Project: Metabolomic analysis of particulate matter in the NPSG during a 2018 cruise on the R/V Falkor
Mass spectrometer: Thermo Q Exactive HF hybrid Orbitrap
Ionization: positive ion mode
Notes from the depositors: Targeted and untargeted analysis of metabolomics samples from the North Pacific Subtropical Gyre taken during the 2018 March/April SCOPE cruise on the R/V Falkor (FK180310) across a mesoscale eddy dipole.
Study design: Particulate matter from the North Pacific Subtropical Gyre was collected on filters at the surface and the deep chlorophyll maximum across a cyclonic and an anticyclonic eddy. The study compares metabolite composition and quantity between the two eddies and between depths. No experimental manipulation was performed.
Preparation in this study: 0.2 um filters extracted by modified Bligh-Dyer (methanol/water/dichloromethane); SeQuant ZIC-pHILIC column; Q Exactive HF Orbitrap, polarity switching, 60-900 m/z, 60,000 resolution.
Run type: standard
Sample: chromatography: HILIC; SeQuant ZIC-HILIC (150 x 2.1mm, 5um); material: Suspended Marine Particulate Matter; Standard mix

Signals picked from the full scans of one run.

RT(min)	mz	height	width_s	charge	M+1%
13.93	222.149	3.9e4	71	-	-
13.93	222.170	3.6e4	36	-	-
13.93	117.102	3.5e4	54	-	-
13.94	140.082	6.4e4	21	-	-
13.94	348.967	4.5e4	34	-	-
13.94	199.169	3.7e4	54	-	-
13.94	173.117	3.3e4	16	-	-
13.94	346.222	3.1e4	4	-	-
13.94	253.180	3.0e4	6	-	-
13.96	243.016	4.6e4	35	-	-
13.96	160.097	4.5e4	204	-	-
13.96	112.084	3.5e4	27	-	-
13.96	172.153	3.1e4	49	-	-
13.96	130.098	2.7e4	5	-	-
13.97	151.148	5.2e4	364	-	-
13.97	172.097	4.4e4	66	-	-
13.99	221.008	8.4e4	37	-	-
13.99	204.995	5.8e4	36	-	-
13.99	220.118	4.1e4	23	-	-
13.99	177.091	3.8e4	40	-	-
13.99	246.134	3.7e4	45	-	-
13.99	243.207	3.7e4	6	-	-
13.99	136.087	2.8e4	9	-	-
14.00	115.123	3.9e4	36	-	-
14.00	167.143	3.1e4	11	-	-
14.00	124.025	2.9e4	5	-	-
14.02	411.989	4.3e4	24	-	-
14.02	119.126	3.6e4	22	-	-
14.02	149.082	3.3e4	10	-	-
14.02	132.066	2.9e4	8	-	-
14.03	180.102	3.9e4	10	-	-
14.03	142.086	3.9e4	35	-	-
14.03	129.066	3.4e4	15	-	-
14.05	83.039	5.5e4	55	-	-
14.05	218.975	3.5e4	11	-	-
14.05	107.050	3.4e4	17	-	-
14.06	164.107	3.9e4	48	-	-
14.06	83.050	3.8e4	17	-	-
14.06	210.058	2.9e4	14	-	-
14.08	122.968	7.2e4	9	-	-
14.08	123.111	6.0e4	21	-	-
14.08	273.133	3.1e4	15	-	-
14.08	128.082	2.6e4	10	-	-
14.11	183.036	2.8e4	9	-	-
14.11	85.051	2.5e4	10	-	-
14.12	165.064	5.7e4	6	-	-
14.12	137.984	3.3e4	11	-	-
14.12	108.081	3.2e4	12	-	-
14.14	142.035	3.9e4	22	-	-
14.14	227.267	3.0e4	5	-	-
14.14	346.222	2.9e4	6	-	-
14.15	173.117	3.3e4	4	-	-
14.15	135.066	3.2e4	14	-	-
14.18	105.066	3.7e4	10	-	-
14.18	231.123	2.7e4	7	-	-
14.22	227.201	2.7e4	9	-	-
14.23	174.113	4.7e4	117	-	-
14.23	202.180	3.9e4	33	-	-
14.23	398.968	3.1e4	31	-	-
14.25	136.076	4.1e4	156	-	-
14.25	151.035	4.1e4	56	-	-
14.25	227.267	3.3e4	15	-	-
14.25	229.107	3.2e4	6	-	-
14.25	126.091	3.2e4	5	-	-
14.25	114.055	3.0e4	10	-	-
14.25	139.988	3.0e4	8	-	-
14.25	187.144	2.4e4	9	-	-
14.26	145.934	2.6e4	9	-	-
14.28	236.953	3.1e4	20	-	-
14.29	168.990	3.9e4	15	-	-
14.29	302.160	3.9e4	75	-	-
14.29	228.069	3.8e4	39	-	-
14.29	123.394	3.7e4	12	-	-
14.29	122.689	3.5e4	15	-	-
14.31	128.954	6.3e4	5	-	-
14.31	272.970	5.5e4	31	-	-
14.31	411.989	4.7e4	24	-	-
14.31	154.948	4.5e4	21	-	-
14.31	167.093	3.6e4	21	-	-
14.31	191.957	2.4e4	5	-	-
14.32	130.098	3.6e4	9	-	-
14.32	203.092	2.9e4	6	-	-
14.32	266.160	2.7e4	11	-	-
14.34	299.149	3.9e4	14	-	-
14.34	139.087	3.8e4	14	-	-
14.34	97.040	3.7e4	37	-	-
14.34	202.108	3.6e4	31	-	-
14.34	279.001	3.2e4	36	-	-
14.34	394.243	3.1e4	9	-	-
14.35	209.154	5.0e4	334	-	-
14.35	231.123	3.3e4	9	-	-
14.35	346.222	2.9e4	11	-	-
14.37	142.048	5.6e4	13	-	-
14.37	108.081	2.9e4	9	-	-
14.38	253.016	5.2e4	26	-	-
14.40	235.056	3.7e4	13	-	-
14.40	128.082	3.3e4	15	-	-
14.41	149.082	3.3e4	14	-	-
14.41	269.175	2.8e4	16	-	-
14.43	239.164	4.1e4	10	-	-
